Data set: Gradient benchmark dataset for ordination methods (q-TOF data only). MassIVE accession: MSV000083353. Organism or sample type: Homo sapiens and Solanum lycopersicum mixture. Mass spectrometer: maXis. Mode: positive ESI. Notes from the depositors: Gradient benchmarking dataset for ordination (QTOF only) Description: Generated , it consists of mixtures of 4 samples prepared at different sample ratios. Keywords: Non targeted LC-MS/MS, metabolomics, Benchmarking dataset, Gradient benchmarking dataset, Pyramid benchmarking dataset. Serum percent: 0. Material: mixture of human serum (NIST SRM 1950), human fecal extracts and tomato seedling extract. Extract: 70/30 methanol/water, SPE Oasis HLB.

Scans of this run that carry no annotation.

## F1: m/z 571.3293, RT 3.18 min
(89.060,291),(131.069,68),(133.085,999),(137.056,70),(177.114,418),(178.113,129),(180.100,61),(202.106,124),(221.136,169),(229.052,193),(229.126,81),(243.115,124),(261.131,73),(307.042,67),(391.188,78),(479.256,64),(507.273,77),(569.319,81)

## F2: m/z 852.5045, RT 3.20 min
(850.489,153),(852.505,999)

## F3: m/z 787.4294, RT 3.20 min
(120.081,128),(133.089,100),(155.077,87),(177.111,124),(228.042,103),(229.048,128),(305.155,124),(323.024,103),(333.170,89),(349.179,101),(430.326,81),(437.235,126),(444.524,86),(481.259,126),(602.029,100),(613.330,155),(784.419,112),(787.426,999)

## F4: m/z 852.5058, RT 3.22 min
(850.491,44),(852.506,999)

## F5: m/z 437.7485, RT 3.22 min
(98.084,119),(123.042,187),(142.069,103),(159.068,149),(210.231,99),(215.066,119),(227.020,149),(240.121,99),(254.120,140),(271.076,119),(273.053,107),(307.164,111),(367.088,99),(397.227,129),(398.341,999),(399.344,212),(437.750,279)

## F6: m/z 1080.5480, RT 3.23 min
(852.503,999),(853.508,393),(854.514,115)

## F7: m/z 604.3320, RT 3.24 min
(89.056,15),(133.062,18),(133.086,94),(144.078,38),(166.087,18),(177.110,65),(221.137,33),(231.088,18),(239.154,16),(337.199,17),(339.219,33),(419.229,21),(437.225,15),(523.268,18),(601.316,41),(601.831,35),(602.341,26),(604.335,999)

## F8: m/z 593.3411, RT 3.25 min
(89.056,47),(133.086,231),(144.075,61),(166.086,91),(177.112,211),(180.100,98),(221.139,53),(287.136,45),(343.162,121),(344.171,220),(345.178,886),(346.181,201),(468.247,999),(469.252,344),(470.259,526),(471.265,184),(593.335,707)

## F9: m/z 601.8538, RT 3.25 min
(120.078,111),(133.085,999),(136.043,111),(144.077,218),(165.051,108),(166.085,156),(177.113,615),(178.119,144),(199.098,116),(221.137,263),(251.083,165),(283.173,142),(287.144,267),(337.202,214),(338.211,203),(339.228,174),(411.167,114),(601.853,194)

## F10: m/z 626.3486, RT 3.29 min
(133.084,41),(177.110,39),(301.153,37),(343.164,38),(344.169,112),(468.246,346),(469.249,124),(541.006,86),(593.329,192),(594.333,72),(622.023,39),(623.028,811),(624.030,219),(626.345,999)

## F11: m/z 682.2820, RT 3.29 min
(147.043,81),(177.053,48),(179.069,94),(207.064,327),(221.080,999),(222.083,119),(623.211,55),(682.283,54)

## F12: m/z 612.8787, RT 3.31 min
(87.043,178),(89.056,116),(113.056,85),(117.095,89),(126.090,75),(133.084,999),(144.077,81),(167.081,75),(177.109,460),(178.113,90),(188.098,133),(221.135,191),(392.196,78),(463.252,108),(468.246,102),(491.238,83),(567.295,84),(611.303,111)

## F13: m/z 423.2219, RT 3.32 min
(145.013,89),(150.094,70),(163.029,80),(181.039,109),(207.051,152),(233.063,168),(235.080,79),(236.124,119),(251.074,167),(269.079,60),(277.099,124),(295.053,64),(295.108,147),(295.144,999),(296.143,580),(297.155,66),(321.136,81),(333.157,63)

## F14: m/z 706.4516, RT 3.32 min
(153.050,19),(175.072,20),(180.101,17),(188.070,19),(258.125,13),(285.078,13),(303.083,12),(322.094,19),(334.119,14),(338.147,13),(390.203,12),(437.200,14),(602.026,41),(622.027,23),(704.225,13),(704.361,19),(704.432,193),(706.448,999)

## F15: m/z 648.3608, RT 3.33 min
(89.055,16),(133.062,10),(133.085,76),(144.077,25),(166.090,21),(177.113,36),(188.104,18),(210.109,8),(221.133,16),(243.121,9),(325.163,9),(435.223,9),(523.272,10),(611.334,8),(645.353,32),(645.846,34),(646.348,16),(648.360,999)

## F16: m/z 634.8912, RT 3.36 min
(89.057,75),(133.084,311),(177.111,336),(221.133,75),(345.182,177),(383.126,594),(384.128,141),(399.096,71),(401.136,675),(402.143,208),(470.262,277),(471.265,107),(508.207,999),(509.214,221),(526.216,92),(595.345,287),(622.024,137),(633.295,446)

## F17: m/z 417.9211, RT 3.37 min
(89.057,171),(95.087,42),(130.065,48),(131.070,48),(133.086,145),(180.103,70),(215.170,40),(221.105,62),(233.112,42),(235.121,61),(291.099,41),(294.134,111),(295.143,999),(296.125,58),(310.054,47),(401.154,52),(402.142,52),(416.350,618)

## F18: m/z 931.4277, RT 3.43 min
(147.043,72),(219.148,198),(222.112,253),(291.170,177),(293.099,129),(293.183,285),(294.100,39),(294.188,51),(439.266,114),(440.260,81),(457.278,51),(603.314,48),(621.326,249),(622.334,73),(639.339,505),(640.336,203),(641.346,49),(931.428,999)

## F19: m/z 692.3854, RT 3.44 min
(89.059,10),(133.085,38),(144.077,21),(166.090,11),(177.112,26),(188.103,12),(210.118,5),(221.138,9),(689.376,22),(689.880,20),(690.379,11),(692.387,999)

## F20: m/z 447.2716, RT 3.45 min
(89.060,44),(128.070,172),(133.085,55),(161.133,54),(255.212,48),(273.219,64),(430.329,999),(431.332,246)

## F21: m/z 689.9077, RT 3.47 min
(89.059,326),(113.054,85),(115.075,77),(133.084,999),(144.075,129),(166.090,78),(175.102,105),(177.111,363),(188.103,102),(221.139,127),(283.171,82),(438.210,95),(540.006,173),(562.284,77),(602.023,171),(613.342,88),(687.371,219),(688.367,76)

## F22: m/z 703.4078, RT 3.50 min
(89.060,318),(102.071,59),(131.066,91),(133.084,999),(134.088,75),(144.078,65),(166.091,97),(175.097,77),(177.113,717),(180.100,108),(221.138,327),(265.162,67),(283.170,77),(287.136,67),(375.194,98),(419.228,84),(437.228,66),(507.278,57)

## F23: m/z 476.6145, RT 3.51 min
(89.059,348),(102.068,76),(128.072,86),(131.071,72),(133.085,999),(134.090,77),(174.073,153),(177.113,427),(178.112,81),(189.043,70),(196.081,153),(218.096,88),(221.134,181),(233.066,102),(251.084,102),(283.166,70),(391.199,78),(437.227,86)

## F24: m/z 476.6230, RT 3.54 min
(73.024,46),(87.044,189),(89.059,544),(102.067,61),(115.075,49),(117.092,88),(131.069,44),(133.085,999),(159.103,40),(177.112,291)

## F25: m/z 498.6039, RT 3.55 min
(133.085,999),(138.032,246),(144.077,322),(174.074,257),(177.111,900),(196.085,335),(207.053,564),(218.095,275),(221.137,282),(233.067,527),(240.114,280),(251.080,554),(277.097,571),(321.122,288),(481.264,312),(496.599,468),(496.929,599),(498.603,761)

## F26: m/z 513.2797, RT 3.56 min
(133.085,171),(144.076,72),(166.090,58),(177.111,141),(188.103,80),(196.083,55),(199.095,45),(207.053,61),(210.116,54),(221.139,81),(233.069,100),(251.080,101),(277.094,115),(321.123,48),(419.220,45),(511.274,446),(511.611,528),(513.280,999)

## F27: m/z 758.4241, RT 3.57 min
(89.058,8),(133.085,49),(144.076,33),(166.090,25),(177.111,28),(188.103,20),(210.116,9),(221.138,12),(232.131,5),(745.416,5),(755.414,30),(755.924,24),(756.423,14),(756.922,6),(758.425,999)

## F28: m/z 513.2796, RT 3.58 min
(89.059,105),(133.085,291),(138.034,69),(144.075,108),(166.088,85),(174.071,72),(177.112,216),(182.058,71),(196.086,70),(207.054,97),(221.136,104),(233.071,88),(251.078,136),(277.095,150),(321.117,76),(511.275,378),(511.609,470),(513.279,999)

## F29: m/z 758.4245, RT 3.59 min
(89.058,14),(133.084,74),(134.089,15),(144.077,49),(166.087,40),(177.111,58),(178.116,9),(188.103,35),(210.113,20),(221.139,36),(283.182,9),(309.191,15),(613.341,12),(701.391,12),(755.423,46),(755.922,33),(756.409,13),(758.426,999)

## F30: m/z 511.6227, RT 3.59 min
(89.058,197),(133.085,999),(144.077,225),(166.090,154),(174.073,155),(177.110,679),(182.059,161),(196.086,180),(199.095,145),(207.051,246),(221.138,165),(233.069,265),(240.110,187),(251.078,379),(277.093,312),(393.206,142),(437.233,140),(481.261,160)

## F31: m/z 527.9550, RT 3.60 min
(89.057,30),(133.085,147),(144.078,87),(166.090,56),(177.111,125),(188.103,73),(196.087,27),(207.052,47),(218.099,25),(221.137,47),(233.070,56),(251.079,59),(277.096,72),(321.119,28),(525.285,42),(525.950,348),(526.284,372),(527.955,999)

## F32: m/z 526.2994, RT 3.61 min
(133.085,999),(144.076,447),(147.039,139),(166.090,381),(177.110,643),(188.104,241),(196.083,209),(207.053,203),(218.098,155),(221.138,212),(233.068,341),(240.113,154),(251.080,322),(277.095,269),(321.121,193),(511.273,169)

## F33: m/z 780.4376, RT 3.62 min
(89.058,8),(133.085,50),(134.089,6),(144.075,29),(166.089,31),(177.111,37),(188.104,20),(210.119,9),(221.137,11),(283.176,6),(287.141,8),(309.194,8),(622.033,6),(745.428,5),(777.434,35),(777.928,23),(778.436,18),(780.438,999)

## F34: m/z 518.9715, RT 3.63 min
(89.059,295),(133.086,999),(144.077,167),(152.061,136),(166.087,200),(174.071,250),(177.111,928),(188.102,103),(207.057,126),(218.099,132),(221.138,287),(233.070,136),(277.091,154),(283.176,102),(331.170,109),(349.181,99),(419.225,106),(479.243,106)

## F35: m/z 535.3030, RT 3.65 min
(89.059,187),(133.085,999),(144.077,340),(152.060,122),(166.090,150),(174.072,218),(177.111,892),(188.103,117),(196.083,163),(199.094,114),(221.138,384),(243.118,100),(283.172,118),(287.146,96),(393.204,104),(437.228,107),(479.245,129),(525.286,141)

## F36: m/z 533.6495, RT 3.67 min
(87.045,123),(89.058,252),(102.065,87),(124.081,62),(133.085,999),(152.060,83),(174.073,87),(177.111,578),(178.117,69),(188.070,85),(188.103,77),(199.091,70),(221.136,164),(283.175,104),(301.980,77),(302.985,242),(348.975,130),(525.282,70)

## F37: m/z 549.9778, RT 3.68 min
(89.058,274),(133.085,999),(144.076,410),(152.060,149),(166.089,276),(174.072,165),(177.111,961),(188.102,360),(199.093,139),(210.117,189),(221.137,240),(243.119,129),(283.172,111),(299.200,127),(349.182,144),(393.208,149),(481.264,129),(525.286,173)

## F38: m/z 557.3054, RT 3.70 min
(89.060,38),(133.086,134),(134.090,24),(144.075,91),(166.090,45),(177.111,105),(188.102,57),(196.083,24),(207.053,34),(210.115,26),(221.139,50),(233.068,46),(251.079,43),(277.095,40),(321.118,24),(555.300,278),(555.634,286),(557.307,999)

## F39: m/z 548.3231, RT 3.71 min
(87.042,68),(89.060,331),(102.068,140),(124.081,81),(131.067,59),(133.085,999),(144.077,68),(166.088,63),(177.110,619),(188.102,104),(199.094,58),(221.137,135),(298.169,170),(299.197,85),(422.238,74),(437.235,66),(479.247,87),(525.282,65)

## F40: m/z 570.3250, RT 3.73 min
(89.060,159),(133.085,999),(138.032,150),(144.077,718),(160.047,180),(166.089,490),(177.111,864),(178.115,147),(182.059,139),(188.103,500),(196.085,134),(210.117,229),(221.138,252),(277.095,191),(287.146,150),(551.307,132)

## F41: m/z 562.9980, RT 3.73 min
(89.059,278),(133.085,999),(144.077,358),(152.060,117),(166.091,238),(174.072,166),(177.112,957),(188.103,170),(196.085,100),(221.136,303),(283.171,132),(287.145,98),(315.168,148),(331.170,100),(375.197,92),(422.243,310),(423.246,171),(437.232,111)

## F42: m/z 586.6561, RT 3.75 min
(133.086,118),(144.077,82),(160.045,22),(166.089,48),(177.111,81),(188.102,94),(210.116,33),(221.135,27),(232.129,43),(233.070,22),(251.081,29),(254.141,20),(277.095,23),(558.018,34),(584.652,223),(584.985,214),(586.657,999)

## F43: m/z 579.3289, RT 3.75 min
(89.059,248),(133.085,999),(144.077,436),(152.060,96),(166.089,290),(174.072,106),(177.112,768),(188.102,250),(196.085,90),(199.093,103),(210.116,163),(221.138,359),(232.130,158),(271.058,102),(287.146,98),(393.207,96),(479.246,95),(569.313,146)

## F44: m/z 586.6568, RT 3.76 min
(89.058,32),(133.086,120),(144.077,99),(166.090,76),(177.111,102),(182.058,19),(188.104,49),(210.115,37),(221.138,35),(233.070,21),(251.078,21),(558.016,21),(569.310,19),(584.653,225),(584.988,236),(586.657,999)

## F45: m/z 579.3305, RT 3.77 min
(89.060,214),(133.085,999),(144.077,227),(152.059,102),(166.089,151),(174.071,70),(177.112,696),(188.101,141),(196.085,74),(199.093,109),(221.136,227),(265.164,70),(287.148,107),(331.173,77),(391.193,70),(437.238,85),(481.261,80),(569.315,107)

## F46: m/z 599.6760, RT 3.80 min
(89.059,244),(133.085,999),(144.077,734),(166.089,545),(174.072,131),(177.111,972),(188.102,474),(204.071,143),(210.117,280),(221.138,361),(232.127,203),(262.125,122),(277.093,139),(287.148,155)

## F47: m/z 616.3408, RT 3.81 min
(89.060,64),(133.085,204),(144.075,128),(166.090,100),(177.111,187),(188.104,139),(199.096,35),(210.117,73),(218.100,34),(221.138,83),(232.129,58),(277.094,38),(331.165,32),(569.310,37),(614.001,167),(614.338,219),(614.673,160),(616.342,999)

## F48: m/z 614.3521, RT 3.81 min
(89.059,209),(133.085,999),(144.075,657),(166.091,487),(177.111,999),(178.118,163),(188.102,661),(210.118,274),(221.137,426),(232.130,239),(283.176,153)

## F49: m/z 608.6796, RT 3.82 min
(89.061,318),(133.085,999),(134.089,129),(144.076,379),(166.090,266),(174.071,156),(175.093,118),(177.111,973),(178.115,99),(180.101,152),(188.103,247),(199.093,177),(221.137,406),(283.176,109),(287.148,119),(309.189,139),(330.097,113),(437.233,103)

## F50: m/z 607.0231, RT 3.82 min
(89.058,182),(133.085,999),(134.089,102),(144.077,302),(152.059,107),(166.090,191),(174.072,126),(175.092,90),(177.112,782),(180.098,108),(188.103,264),(196.085,144),(221.137,324),(309.190,174),(331.171,126),(357.180,97),(358.188,114),(437.233,112)

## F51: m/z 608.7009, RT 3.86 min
(87.045,91),(89.059,444),(102.067,167),(113.058,49),(115.076,48),(117.089,80),(124.082,113),(133.085,999),(134.087,75),(177.111,387),(178.116,52),(180.100,85),(221.137,139),(283.176,47),(357.178,50),(358.186,105),(359.190,75),(484.274,58)

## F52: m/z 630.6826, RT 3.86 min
(89.059,113),(133.085,556),(144.076,247),(166.086,131),(175.096,77),(177.113,561),(188.103,243),(199.096,85),(210.118,97),(221.137,231),(222.141,82),(240.109,87),(375.193,83),(437.242,83),(569.309,96),(628.681,264),(629.013,121),(630.682,999)

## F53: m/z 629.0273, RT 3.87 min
(89.060,193),(124.078,101),(133.085,999),(134.087,85),(144.077,339),(166.091,177),(177.111,735),(188.099,147),(210.119,177),(221.140,181),(265.164,99),(349.182,89),(393.206,117),(437.236,84),(481.255,93),(525.295,83),(551.315,92),(613.338,97)

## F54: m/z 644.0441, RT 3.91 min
(89.060,314),(133.084,999),(144.078,92),(146.091,88),(166.089,89),(175.094,116),(177.112,528),(221.139,294),(259.117,77),(283.175,74),(287.147,115),(375.193,78),(393.199,102),(437.233,114),(481.255,82),(569.307,110),(602.027,87),(613.339,105)

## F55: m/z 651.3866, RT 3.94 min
(89.058,225),(102.069,139),(111.074,58),(115.074,72),(117.090,150),(121.028,59),(133.084,999),(144.075,60),(159.100,73),(161.063,59),(177.111,288),(188.100,60),(207.060,64),(221.140,190),(279.137,60),(524.154,63),(569.309,100),(602.026,68)

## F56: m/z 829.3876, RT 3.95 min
(250.154,999),(251.156,117),(293.127,67),(310.191,91),(312.209,55),(338.188,112),(356.194,82),(723.344,41),(829.390,127)

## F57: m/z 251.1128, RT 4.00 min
(134.046,459),(149.999,43),(165.023,142),(167.023,52),(182.048,999),(183.050,71),(194.049,106)

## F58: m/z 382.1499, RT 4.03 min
(182.049,999),(183.050,109),(194.049,280),(250.110,511),(251.113,59)

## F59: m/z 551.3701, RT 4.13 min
(299.174,285),(300.182,684),(301.189,613),(302.192,106),(424.260,80),(425.264,98),(426.273,999),(427.277,258),(428.278,44),(549.342,111)

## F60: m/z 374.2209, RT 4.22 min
(146.067,43),(206.081,56),(220.099,221),(221.057,40),(221.107,301),(222.115,67),(229.930,40),(235.123,459),(236.125,86),(247.935,78),(249.140,698),(250.146,999),(251.152,223),(374.218,41)

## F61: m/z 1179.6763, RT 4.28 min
(187.147,345),(201.162,339),(247.168,182),(391.299,465),(392.305,200),(409.309,426),(419.293,325),(435.289,409),(437.304,999),(438.308,360),(453.300,484),(454.301,234),(455.313,930),(456.319,314),(471.309,388),(481.294,591),(482.300,205),(499.305,180)

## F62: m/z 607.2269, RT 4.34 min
(168.101,170),(180.102,81),(293.185,63),(315.050,999),(316.053,184)

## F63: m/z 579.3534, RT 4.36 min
(137.097,62),(255.147,257),(256.147,69),(315.170,119),(329.185,451),(330.188,132),(331.195,70),(422.244,999),(423.242,319),(424.250,59),(440.260,60),(454.258,105),(455.268,224),(547.325,110),(548.328,69),(565.246,92),(577.344,82),(579.346,64)

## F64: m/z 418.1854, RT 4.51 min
(119.051,56),(130.065,395),(131.068,75),(244.096,999),(245.098,168),(274.103,55),(288.119,44),(289.129,588),(290.134,85)

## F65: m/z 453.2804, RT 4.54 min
(105.069,58),(160.037,73),(173.129,65),(180.107,68),(182.098,48),(209.072,48),(230.128,54),(259.140,60),(267.116,51),(317.165,48),(351.248,155),(375.256,84),(376.264,48),(393.264,207),(432.212,57),(436.226,55),(451.221,92),(453.282,999)

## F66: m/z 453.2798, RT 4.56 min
(109.103,40),(123.041,50),(133.100,41),(149.059,44),(173.132,48),(180.103,96),(189.169,41),(199.146,44),(251.177,44),(286.191,54),(351.253,171),(375.251,99),(393.269,50),(432.218,79),(433.243,45),(450.231,76),(451.232,48),(453.284,999)

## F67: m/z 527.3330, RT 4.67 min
(130.066,54),(137.062,49),(145.102,106),(149.081,48),(161.130,60),(184.076,47),(185.091,69),(203.117,55),(209.080,50),(219.104,48),(236.101,61),(239.096,63),(243.080,50),(255.097,66),(267.109,71),(322.170,49),(327.222,55),(527.332,999)

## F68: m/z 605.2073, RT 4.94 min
(315.050,181),(406.091,116),(479.120,146),(480.129,999),(481.132,346),(482.134,107),(605.205,51)

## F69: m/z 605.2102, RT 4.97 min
(315.050,114),(480.128,999),(481.131,260),(482.138,48)

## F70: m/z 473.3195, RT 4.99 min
(107.083,54),(120.086,54),(123.039,53),(137.058,58),(138.113,50),(140.107,64),(147.121,56),(173.095,49),(175.153,65),(183.123,52),(187.131,48),(203.181,59),(250.178,63),(257.160,50),(381.266,52),(384.123,59),(471.139,108),(473.321,999)

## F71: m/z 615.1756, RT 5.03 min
(111.114,43),(123.040,54),(148.076,157),(173.092,44),(180.100,80),(183.068,56),(225.080,35),(231.145,56),(250.180,41),(253.139,53),(273.160,46),(301.155,54),(349.152,35),(441.266,36),(490.208,49),(556.170,108),(557.179,60),(615.178,999)

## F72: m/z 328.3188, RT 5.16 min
(84.080,24),(170.151,44),(178.035,19),(181.102,19),(186.148,25),(186.220,140),(188.163,164),(189.167,37),(206.081,19),(210.111,25),(238.115,25),(239.121,21),(244.046,30),(254.246,25),(263.905,24),(268.122,26),(326.242,23),(328.318,999)

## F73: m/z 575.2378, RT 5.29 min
(126.091,45),(202.089,40),(270.074,45),(330.095,737),(331.098,108),(450.152,999),(451.156,334),(452.159,50),(575.234,127)

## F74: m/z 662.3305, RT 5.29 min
(121.065,586),(122.069,54),(149.130,51),(160.073,45),(180.098,48),(203.117,206),(217.133,46),(220.124,70),(222.135,56),(294.145,49),(323.175,41),(324.180,54),(341.186,999),(342.189,194),(387.241,42),(463.153,43)
